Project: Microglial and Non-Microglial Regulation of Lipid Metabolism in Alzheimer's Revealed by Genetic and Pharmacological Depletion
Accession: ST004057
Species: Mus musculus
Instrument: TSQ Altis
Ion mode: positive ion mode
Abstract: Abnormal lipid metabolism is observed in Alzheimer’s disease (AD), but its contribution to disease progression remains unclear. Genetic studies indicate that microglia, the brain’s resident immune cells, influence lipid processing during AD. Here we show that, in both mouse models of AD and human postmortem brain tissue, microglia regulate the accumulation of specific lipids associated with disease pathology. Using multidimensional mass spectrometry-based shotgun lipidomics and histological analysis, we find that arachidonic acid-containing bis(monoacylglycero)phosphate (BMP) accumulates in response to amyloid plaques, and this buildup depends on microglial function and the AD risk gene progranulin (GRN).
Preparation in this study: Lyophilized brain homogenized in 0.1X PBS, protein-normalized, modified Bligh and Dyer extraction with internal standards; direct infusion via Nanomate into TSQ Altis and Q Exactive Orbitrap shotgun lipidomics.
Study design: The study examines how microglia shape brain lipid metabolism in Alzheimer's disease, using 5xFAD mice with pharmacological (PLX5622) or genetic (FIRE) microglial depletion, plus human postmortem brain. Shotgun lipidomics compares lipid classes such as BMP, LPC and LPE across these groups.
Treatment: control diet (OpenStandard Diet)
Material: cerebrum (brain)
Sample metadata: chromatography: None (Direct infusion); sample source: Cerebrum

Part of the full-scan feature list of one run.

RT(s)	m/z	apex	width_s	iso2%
51	936.7	2.6e5	9	-
51	963.4	2.4e5	51	-
51	951.4	2.4e5	6	-
51	664.5	2.3e5	15	-
51	657.7	1.8e5	14	-
51	852.9	1.7e5	8	-
51	733.7	4.0e5	9	-
51	980.9	2.9e5	7	-
51	968.5	2.7e5	13	-
51	959.7	2.4e5	30	-
51	948.8	2.3e5	10	-
51	631.8	2.1e5	6	-
51	714.9	1.9e5	8	-
51	666.3	1.4e5	6	-
52	897.5	3.6e5	29	-
52	853.5	3.2e5	35	-
52	687.3	2.6e5	13	-
52	729.0	2.5e5	9	-
52	931.2	2.5e5	16	-
52	861.1	2.4e5	10	-
52	980.1	2.3e5	14	-
52	621.0	2.3e5	9	-
52	984.0	2.2e5	19	-
52	678.7	2.0e5	17	-
52	661.1	1.8e5	12	-
52	962.8	1.8e5	8	-
53	896.2	3.0e5	10	-
53	606.9	2.8e5	6	-
53	881.1	2.7e5	15	-
53	943.2	2.7e5	22	-
53	703.5	2.6e5	37	-
53	878.8	2.5e5	5	-
53	749.9	2.5e5	8	-
53	939.5	2.5e5	56	-
53	876.1	2.4e5	13	-
53	667.6	2.4e5	19	-
53	866.4	2.3e5	10	-
53	987.4	2.2e5	21	-
54	684.5	3.9e5	19	-
54	915.4	3.1e5	26	-
54	867.3	2.4e5	10	-
54	938.1	2.1e5	10	-
55	946.7	2.8e5	16	-
55	956.3	2.5e5	32	-
55	941.0	2.3e5	47	-
55	971.3	2.3e5	30	-
55	975.5	2.3e5	17	-
55	720.2	2.2e5	13	-
55	958.8	2.1e5	10	-
55	633.1	1.9e5	17	-
55	883.0	1.6e5	8	-
55	888.4	2.9e5	59	-
55	965.5	2.5e5	15	-
55	677.8	2.1e5	21	-
55	627.3	1.8e5	22	-
55	625.9	1.7e5	11	-
55	610.3	1.3e5	12	-
56	731.4	8.0e5	18	-
56	828.7	4.8e5	8	-
56	942.5	2.7e5	14	-
56	895.6	2.6e5	18	-
56	928.8	2.0e5	11	-
56	628.2	1.6e5	9	-
57	745.4	4.4e5	18	-
57	914.2	4.1e5	6	-
57	896.6	3.5e5	45	-
57	944.7	3.1e5	14	-
57	872.9	3.1e5	6	-
57	732.9	3.1e5	8	-
57	962.9	2.8e5	17	-
57	994.0	2.7e5	18	-
57	971.6	2.5e5	6	-
57	966.7	2.5e5	48	-
57	987.9	2.4e5	18	-
57	705.8	2.0e5	3	-
57	668.2	1.9e5	8	-
57	602.8	1.3e5	13	-
58	880.6	2.9e5	6	-
58	874.9	2.8e5	16	-
58	925.7	2.7e5	42	-
58	687.0	2.6e5	10	-
58	968.8	2.5e5	38	-
58	639.5	2.3e5	19	-
58	661.6	2.3e5	23	-
58	947.5	2.2e5	12	-
58	998.8	2.1e5	26	-
58	990.1	2.1e5	10	-
58	634.7	2.0e5	15	-
58	605.1	1.7e5	10	-
58	619.7	1.4e5	7	-
58	608.2	1.3e5	9	-
58	659.2	1.2e5	5	-
58	650.3	1.2e5	11	-
59	991.7	2.4e5	53	-
59	982.8	2.1e5	19	-
59	612.7	1.4e5	9	-
59	665.8	1.3e5	11	-
59	751.0	4.8e5	4	-
59	629.6	2.8e5	17	-
59	645.7	2.7e5	19	-
